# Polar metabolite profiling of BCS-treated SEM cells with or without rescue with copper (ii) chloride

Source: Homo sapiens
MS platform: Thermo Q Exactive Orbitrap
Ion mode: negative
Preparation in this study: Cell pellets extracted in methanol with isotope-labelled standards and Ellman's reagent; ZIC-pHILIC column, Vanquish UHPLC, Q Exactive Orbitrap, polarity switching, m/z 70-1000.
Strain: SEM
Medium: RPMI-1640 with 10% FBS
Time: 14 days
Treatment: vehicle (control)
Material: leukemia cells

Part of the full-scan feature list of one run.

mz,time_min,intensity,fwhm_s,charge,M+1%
173.958,13.59,2.3e5,70,-,-
140.983,13.61,6.0e5,14,1,6
174.955,13.61,1.5e5,67,-,-
292.891,13.61,9.8e4,29,-,-
225.004,13.64,1.1e5,14,-,-
320.896,13.66,1.1e5,75,-,-
193.014,13.69,2.0e5,12,-,-
232.925,13.72,3.8e5,38,-,-
228.932,13.72,1.1e5,37,-,-
194.940,13.72,1.1e5,75,-,-
257.925,13.72,9.8e4,118,-,-
170.028,13.84,9.7e4,352,-,-
110.025,13.87,5.4e5,6,-,-
380.000,13.89,1.3e5,13,-,-
284.041,13.89,3.2e5,9,1,13
196.062,13.89,2.1e5,12,-,-
641.135,13.91,1.8e5,6,1,26
423.040,13.91,1.2e5,9,-,-
159.528,13.92,7.0e5,12,-,-
216.051,13.92,6.4e5,12,1,9
663.116,13.92,6.0e5,9,1,27
364.027,13.92,5.5e5,12,1,14
424.036,13.92,4.6e5,9,-,-
502.013,13.92,4.0e5,9,1,22
685.100,13.92,3.2e5,9,1,25
172.062,13.92,2.7e5,11,-,-
707.084,13.92,1.5e5,11,-,-
679.089,13.92,1.1e5,8,1,29
358.009,13.92,1.0e5,14,-,-
440.009,13.92,1.0e5,12,-,-
358.019,13.94,2.2e5,12,-,-
91.022,13.94,1.9e6,37,-,-
419.988,13.94,2.2e5,8,1,17
146.046,13.94,1.9e5,15,-,-
386.009,13.94,1.7e5,16,-,-
157.014,13.97,2.3e5,12,-,-
303.037,13.99,1.0e5,17,-,-
163.062,14.02,9.7e4,356,-,-
153.113,14.04,3.0e5,20,-,-
187.025,14.07,1.1e5,18,-,-
166.054,14.14,6.8e5,18,-,-
259.010,14.14,1.8e5,15,-,-
313.931,14.14,1.1e5,15,-,-
258.921,14.27,3.2e5,305,-,-
276.932,14.27,1.9e5,289,-,-
293.176,14.35,1.0e6,600,-,-
272.883,14.37,8.1e5,50,-,-
195.906,14.37,4.8e5,52,-,-
273.883,14.37,2.0e5,44,-,-
350.861,14.37,1.9e5,36,-,-
192.912,14.37,1.5e5,53,-,-
196.903,14.37,1.4e5,50,-,-
116.929,14.45,1.6e6,58,-,-
117.929,14.45,1.8e5,55,-,-
252.999,14.45,9.8e4,3,-,-
154.062,14.47,2.9e5,53,-,-
235.079,14.47,2.1e5,23,-,-
156.078,14.47,1.4e5,21,-,-
301.051,14.47,1.1e5,27,-,-
211.061,14.47,9.7e4,26,-,-
154.948,14.50,9.4e5,39,-,-
178.060,14.50,3.1e5,24,-,-
294.179,14.50,1.9e5,355,-,-
199.098,14.50,1.1e5,352,-,-
131.083,14.52,1.2e6,21,-,-
163.074,14.52,4.5e5,58,-,-
369.199,14.52,3.3e5,16,1,13
195.086,14.55,7.3e5,24,-,-
379.207,14.57,2.0e5,15,1,5
138.094,14.57,3.7e5,21,-,-
182.109,14.57,9.9e4,24,-,-
135.030,14.60,4.2e5,217,-,-
205.095,14.60,2.6e5,24,-,-
233.971,14.65,1.3e5,18,-,-
91.022,14.73,1.7e6,82,-,-
166.054,14.83,6.4e5,29,-,-
166.054,15.01,6.6e5,6,-,-
298.914,15.10,1.9e5,187,-,-
320.896,15.11,1.4e5,202,-,-
381.970,15.16,1.6e5,27,1,19
173.958,15.39,3.1e5,243,-,-
213.982,15.41,4.6e5,15,1,8
378.988,15.46,2.7e5,15,-,-
166.054,15.47,6.7e5,11,-,-
412.956,15.52,3.0e5,17,-,-
166.054,15.67,6.8e5,11,-,-
89.024,15.67,5.6e5,44,-,-
233.924,15.67,9.9e4,101,-,-
232.925,15.69,5.6e5,213,-,-
208.935,15.69,1.2e5,80,-,-
245.954,15.77,1.3e5,18,-,-
444.948,15.82,4.2e5,17,-,-
310.902,15.82,1.7e5,81,1,22
174.955,15.85,2.0e5,240,-,-
351.003,15.85,1.9e5,16,1,20
91.022,15.87,1.5e6,17,-,-
336.899,15.87,1.7e5,94,-,-
292.892,16.10,1.9e5,93,-,-
214.984,16.13,1.2e5,14,-,-
91.022,16.18,1.6e6,28,-,-
101.061,16.18,4.2e5,70,-,-
156.943,16.18,2.0e5,251,-,-
166.054,16.20,6.9e5,24,-,-
221.155,16.20,1.1e5,169,-,-
236.105,16.26,1.6e5,347,-,-
467.141,16.26,1.5e5,72,1,29
194.940,16.26,1.3e5,195,-,-
154.948,16.31,1.1e6,207,-,-
231.975,16.31,3.7e5,17,-,-
283.962,16.31,1.1e5,28,-,-
170.997,16.33,1.5e5,109,-,-
484.880,16.38,1.6e5,63,1,34
407.902,16.41,1.7e5,80,-,-
166.054,16.43,7.0e5,74,-,-
406.903,16.45,7.1e5,112,-,-
261.966,16.46,8.0e5,14,1,7
155.947,16.49,1.2e5,243,-,-
94.993,16.61,3.6e5,95,-,-
408.900,16.61,1.0e5,74,-,-
237.125,16.64,2.1e5,344,-,-
75.009,16.72,1.9e6,65,-,-
91.022,16.72,1.6e6,29,-,-
313.931,16.73,1.0e5,54,-,-
94.993,16.87,3.8e5,17,-,-
329.925,16.97,1.0e5,143,-,-
101.061,17.15,3.5e5,15,-,-
90.971,17.15,2.3e5,379,-,-
392.864,17.15,1.3e5,166,-,-
328.925,17.30,6.1e5,165,-,-
94.993,17.38,4.9e5,25,-,-
154.960,17.41,2.6e5,134,-,-
314.886,17.46,2.6e5,164,-,-
94.993,17.48,5.1e5,12,-,-
87.045,17.64,4.2e5,68,-,-
250.948,17.64,4.2e5,142,-,-
112.986,17.66,1.0e5,352,-,-
414.846,17.66,1.0e5,133,1,33
172.970,17.89,2.9e5,155,-,-
94.993,17.92,5.9e5,22,-,-
87.045,17.97,4.0e5,28,-,-
354.879,17.97,1.5e5,77,-,-
254.919,18.02,2.4e5,81,-,-
94.993,18.05,5.9e5,6,-,-
336.868,18.05,1.1e5,96,-,-
180.958,18.07,1.0e5,215,-,-
194.952,18.10,1.1e5,61,-,-
376.861,18.15,1.5e5,42,-,-
246.930,18.15,1.1e5,34,-,-
94.993,18.23,6.1e5,20,-,-
169.098,18.23,1.1e5,312,-,-
384.876,18.27,1.3e5,9,-,-
82.974,18.33,1.3e5,4,-,-
803.073,18.33,1.3e5,6,-,-
177.092,18.33,1.1e5,359,-,-
89.024,18.35,5.8e5,166,-,-
158.127,18.35,2.4e5,95,-,-
825.398,18.35,1.4e5,7,-,-
113.061,18.35,1.3e5,9,-,-
200.174,18.35,9.7e4,268,-,-
204.913,18.38,2.3e5,4,-,-
281.249,18.38,1.6e5,4,-,-
944.027,18.38,1.6e5,13,-,-
74.991,18.38,1.5e5,299,-,-
792.747,18.38,1.2e5,9,-,-
141.092,18.38,1.1e5,361,-,-
878.715,18.38,1.0e5,6,-,-
162.952,18.40,5.4e5,12,-,-
222.915,18.40,1.9e5,17,-,-
966.352,18.40,1.4e5,4,-,-
419.866,18.40,1.3e5,7,-,-
162.969,18.43,2.4e5,6,-,-
873.718,18.43,2.2e5,7,-,-
134.986,18.43,1.8e5,13,-,-
789.743,18.43,1.8e5,10,-,-
458.827,18.43,1.6e5,7,-,-
284.268,18.43,1.5e5,19,-,-
333.899,18.43,1.3e5,10,-,-
115.001,18.43,1.3e5,15,-,-
540.819,18.43,1.1e5,3,-,-
182.923,18.43,1.0e5,7,-,-
767.419,18.45,6.9e5,20,-,-
91.639,18.45,3.4e5,9,-,-
825.231,18.45,3.2e5,18,-,-
200.957,18.45,2.8e5,43,-,-
226.018,18.45,1.7e5,14,-,-
280.942,18.45,1.4e5,9,-,-
103.413,18.45,1.3e5,6,-,-
417.861,18.45,1.1e5,7,-,-
456.835,18.45,1.0e5,7,-,-
480.852,18.47,4.8e5,18,-,-
168.973,18.47,2.4e5,29,-,-
164.978,18.47,2.3e5,10,-,-
376.886,18.47,2.1e5,6,-,-
79.865,18.47,2.1e5,9,-,-
232.925,18.47,2.0e5,12,-,-
392.855,18.47,1.7e5,7,-,-
403.877,18.47,1.5e5,13,-,-
293.919,18.47,1.3e5,10,-,-
416.899,18.49,1.0e6,19,-,-
522.863,18.49,4.1e5,15,-,-
